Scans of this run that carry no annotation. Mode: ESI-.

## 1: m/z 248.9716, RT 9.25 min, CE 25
strong (>30%): 248.9713
weak (<5%): 169.1089 112.9838

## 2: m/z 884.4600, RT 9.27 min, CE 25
strong (>30%): 126.9032
medium (5-30%): 279.2305 255.2326
weak (<5%): 727.8788 297.9564 114.0934

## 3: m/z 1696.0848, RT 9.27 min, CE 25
strong (>30%): 112.9838
medium (5-30%): 1374.6515 444.9439 360.1719 352.1413 301.5399 130.7930 87.6526 84.5885

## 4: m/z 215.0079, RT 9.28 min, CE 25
strong (>30%): 215.0079
weak (<5%): 215.0564

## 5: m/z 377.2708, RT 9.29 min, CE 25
strong (>30%): 351.9759 264.0345 144.8979 104.0436 89.9451

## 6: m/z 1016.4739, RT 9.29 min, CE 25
strong (>30%): 190.9267 146.9366
medium (5-30%): 616.8806 537.8170 174.9539 163.9137 102.9474

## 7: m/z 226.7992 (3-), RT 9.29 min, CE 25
strong (>30%): 226.7993
medium (5-30%): 158.9767
weak (<5%): 643.5372 599.7642 466.5848 221.1128 183.1377 183.1006 180.9117 171.8280 144.8831 130.9820 126.9034 88.1112 79.3245 78.6649 77.8408

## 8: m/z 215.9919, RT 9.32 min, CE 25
strong (>30%): 215.9916
weak (<5%): 144.0071

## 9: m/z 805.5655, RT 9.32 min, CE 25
strong (>30%): 745.5470 281.2378 280.2344 279.2311
medium (5-30%): 744.5411 743.5377 481.3110 282.2406 257.2367 256.2341 255.2321 165.8496 122.1613 108.9062

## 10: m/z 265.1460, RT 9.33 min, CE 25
strong (>30%): 265.1460
medium (5-30%): 96.9582

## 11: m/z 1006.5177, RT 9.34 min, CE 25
strong (>30%): 112.9836
medium (5-30%): 676.8601 477.2407 229.8363 89.9173

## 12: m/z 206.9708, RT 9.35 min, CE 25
strong (>30%): 206.9708 162.9810
medium (5-30%): 161.0431 118.9912

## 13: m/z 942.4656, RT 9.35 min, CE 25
strong (>30%): 738.5040 303.2305 112.9838
medium (5-30%): 806.4875 738.3640 455.2509 452.2783 259.2418 255.2300 158.9765 144.8846 130.8412
weak (<5%): 106.0914

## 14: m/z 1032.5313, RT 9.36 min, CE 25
strong (>30%): 112.9838
medium (5-30%): 568.1017 454.7926 371.3514 221.2745 180.9711 168.0388 163.0289 124.9197 103.0456

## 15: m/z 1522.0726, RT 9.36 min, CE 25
strong (>30%): 738.5027 303.2307 255.2313
medium (5-30%): 452.2729 259.2408
weak (<5%): 739.5072 304.2348 196.0369 140.0102

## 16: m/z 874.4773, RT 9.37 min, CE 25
strong (>30%): 738.5037 303.2309 255.2312
medium (5-30%): 806.4932 452.2743 112.9839
weak (<5%): 542.1716 259.2401

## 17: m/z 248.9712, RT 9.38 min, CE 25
strong (>30%): 248.9713
medium (5-30%): 112.9838
weak (<5%): 180.9111

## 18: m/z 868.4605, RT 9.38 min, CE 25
strong (>30%): 868.4605 536.2299
medium (5-30%): 584.2281 556.0776 535.6460 516.3586 433.1905 303.2314 297.9995 279.9897 255.2313 126.9034 93.1254

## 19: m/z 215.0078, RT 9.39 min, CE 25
strong (>30%): 215.0079
weak (<5%): 215.1268 215.0698 215.0563 214.9586

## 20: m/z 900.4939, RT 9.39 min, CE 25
strong (>30%): 764.5193 303.2308
medium (5-30%): 854.4671 832.5084 478.2867 329.2461 297.2764 281.2455 259.2420 255.2314 241.0101 152.9935 112.9841
weak (<5%): 825.1640 568.1801 546.2790 318.8742 274.8590

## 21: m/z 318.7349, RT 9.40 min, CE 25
strong (>30%): 318.7351
weak (<5%): 269.9096 211.1586 137.0749 126.9037

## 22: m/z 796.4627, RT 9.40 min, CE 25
strong (>30%): 796.4614 738.5046 303.2311 255.2310
medium (5-30%): 780.6858 527.5612 259.2413 253.2202 124.0003 113.0655

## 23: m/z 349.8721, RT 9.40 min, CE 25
strong (>30%): 349.8724
medium (5-30%): 126.9034
weak (<5%): 342.1918 265.1454 168.0495 108.8707 106.9921

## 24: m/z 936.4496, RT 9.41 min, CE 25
strong (>30%): 868.4584
medium (5-30%): 572.1119 536.2269 506.4647 480.9473 433.1859 303.2318 276.0925 225.0710 174.9541 146.9583

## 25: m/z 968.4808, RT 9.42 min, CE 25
strong (>30%): 764.5195 303.2311 281.2461 112.9839
medium (5-30%): 832.5134 478.2911 329.2464 230.8983
weak (<5%): 900.5033 864.3608 286.9499 250.7805 115.8401 110.9321

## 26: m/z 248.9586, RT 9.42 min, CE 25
strong (>30%): 112.9838
medium (5-30%): 180.9110
weak (<5%): 136.9080

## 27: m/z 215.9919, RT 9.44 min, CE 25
strong (>30%): 215.9918
weak (<5%): 144.0073

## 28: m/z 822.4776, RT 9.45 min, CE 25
strong (>30%): 822.4769 764.5192 303.2307 281.2466
medium (5-30%): 738.4928 719.4128 499.7289 462.7796 361.1905 259.2405 215.7925 86.9847
weak (<5%): 272.0115

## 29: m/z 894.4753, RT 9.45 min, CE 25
strong (>30%): 894.4771 562.2447 433.1875
medium (5-30%): 824.1373 584.2244 517.7969 303.2308 297.9987 281.2470 279.9904 165.8634 126.9028 116.9014 112.9839

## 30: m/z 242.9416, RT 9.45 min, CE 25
strong (>30%): 174.9541
medium (5-30%): 146.9590

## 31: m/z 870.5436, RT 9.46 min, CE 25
strong (>30%): 112.9837
medium (5-30%): 579.6011 524.8588 371.1096

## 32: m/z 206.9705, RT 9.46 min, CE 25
strong (>30%): 206.9706 162.9808
medium (5-30%): 161.0437 118.9909
weak (<5%): 164.8938 121.0275

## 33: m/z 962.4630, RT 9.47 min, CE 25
strong (>30%): 894.4728 174.9532
medium (5-30%): 562.2435 455.8133 433.1858 392.3134 271.7186 257.1321 150.8475 146.9584 112.9831 110.9243

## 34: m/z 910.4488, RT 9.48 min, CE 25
strong (>30%): 818.4348 600.1994 578.2125 534.2270 285.9779 126.9033
medium (5-30%): 129.9397 117.0322 110.9346 102.9548

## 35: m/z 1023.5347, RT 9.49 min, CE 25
strong (>30%): 887.5614
medium (5-30%): 581.3072 419.2553 305.2455 283.2631 241.0111 222.9992 102.9552
weak (<5%): 690.3592 665.1166 489.9596 335.8694 315.0473 152.9940 112.9840

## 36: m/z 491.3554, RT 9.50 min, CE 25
strong (>30%): 443.8047 301.7789 301.5281 185.2496 110.9392 102.5914 78.6722 76.4569

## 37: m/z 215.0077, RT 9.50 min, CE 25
strong (>30%): 215.0079
weak (<5%): 215.1266 215.0564 214.9592

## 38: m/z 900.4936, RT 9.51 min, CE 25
strong (>30%): 764.5203 303.2312 281.2465
medium (5-30%): 832.5002 478.2894 112.9838
weak (<5%): 480.0689 441.1313 157.1476

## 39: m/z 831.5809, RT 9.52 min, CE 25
strong (>30%): 771.5597 307.2517 306.2500 305.2469 256.2350 255.2320
medium (5-30%): 770.5532 308.2567 280.2319 279.2301 257.2368 252.7201

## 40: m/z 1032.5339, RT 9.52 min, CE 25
strong (>30%): 112.9839
medium (5-30%): 248.9589 180.9712
weak (<5%): 489.1778 447.3731 168.0590 110.9382 91.8649

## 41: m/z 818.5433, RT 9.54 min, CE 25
strong (>30%): 768.5516 305.2462 255.2310
medium (5-30%): 480.3041 110.9336
weak (<5%): 602.8317 517.7430 279.2329 168.0434 144.8934 106.9226

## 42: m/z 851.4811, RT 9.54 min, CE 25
strong (>30%): 715.5070 280.2341 279.2308 255.2315
medium (5-30%): 783.5009 715.3757 714.5054 452.2713 256.2339 112.9837 110.9387
weak (<5%): 601.1812 112.0415

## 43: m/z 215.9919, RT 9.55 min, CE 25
strong (>30%): 215.9918
weak (<5%): 172.0018 144.0071

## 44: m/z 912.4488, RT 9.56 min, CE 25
strong (>30%): 844.4603 174.9532
medium (5-30%): 786.8392 560.2282 536.2286 409.1881 398.2692 279.2323 230.8898 146.9593 128.9583 126.9037 110.9336

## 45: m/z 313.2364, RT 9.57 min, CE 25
strong (>30%): 313.2357 75.0071
medium (5-30%): 269.2122 255.2314
weak (<5%): 190.8493 173.2157 155.9853 139.9179 126.0938 91.0373

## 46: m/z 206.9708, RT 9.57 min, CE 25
strong (>30%): 206.9708 162.9810
medium (5-30%): 161.0435 118.9912
weak (<5%): 164.8938 121.0277

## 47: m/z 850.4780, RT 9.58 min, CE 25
strong (>30%): 714.5038 279.2310 255.2310
medium (5-30%): 782.4888 452.2762 112.9838

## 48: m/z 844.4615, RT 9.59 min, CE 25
strong (>30%): 844.4633 536.2264 279.2314
medium (5-30%): 776.5226 560.2287 526.7775 409.1852 327.2318 305.2479 297.9992 283.2415 269.2465 255.2324 131.0312 110.9286 96.9591

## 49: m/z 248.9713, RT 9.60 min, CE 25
strong (>30%): 248.9714 112.9839
medium (5-30%): 180.9108

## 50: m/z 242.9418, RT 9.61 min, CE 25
strong (>30%): 174.9543
medium (5-30%): 146.9594

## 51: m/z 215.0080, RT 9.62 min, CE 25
strong (>30%): 215.0079
weak (<5%): 214.9583

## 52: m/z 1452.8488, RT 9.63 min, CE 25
strong (>30%): 1166.6310 796.7625 474.2964 435.9660 432.8615 364.9363 306.0816 150.9083
medium (5-30%): 121.9689 87.9667

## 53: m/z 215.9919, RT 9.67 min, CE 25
strong (>30%): 215.9914
weak (<5%): 144.0071

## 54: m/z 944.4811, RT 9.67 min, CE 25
strong (>30%): 740.5206 279.2312 112.9838
medium (5-30%): 808.5051 478.2967 281.2464
weak (<5%): 876.4840 758.5798 487.3981 356.7238 200.0705 194.1960 124.8346

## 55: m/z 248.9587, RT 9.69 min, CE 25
strong (>30%): 112.9838
medium (5-30%): 180.9106

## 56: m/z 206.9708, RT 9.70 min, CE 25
strong (>30%): 206.9710 162.9810
medium (5-30%): 118.9914
weak (<5%): 164.8939 161.0436 121.0278

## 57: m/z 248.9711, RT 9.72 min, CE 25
strong (>30%): 248.9713 112.9838
medium (5-30%): 180.9106

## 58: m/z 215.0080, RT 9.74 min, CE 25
strong (>30%): 215.0079
weak (<5%): 215.1269 215.0565 215.0470 214.9590

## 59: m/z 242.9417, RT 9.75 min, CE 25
strong (>30%): 174.9542
medium (5-30%): 146.9594

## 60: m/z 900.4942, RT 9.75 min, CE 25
strong (>30%): 832.5073 764.5203 301.2149 283.2640
medium (5-30%): 546.2775 432.1799 305.1329 303.2317 198.1082 112.9837

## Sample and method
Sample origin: Mus musculus
Mass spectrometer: Thermo Q Exactive Plus Orbitrap
Treatment: normal diet
Method: negative mode, reversed phase C18
Time: 16 weeks
Material: liver
Genotype: wild type
Sample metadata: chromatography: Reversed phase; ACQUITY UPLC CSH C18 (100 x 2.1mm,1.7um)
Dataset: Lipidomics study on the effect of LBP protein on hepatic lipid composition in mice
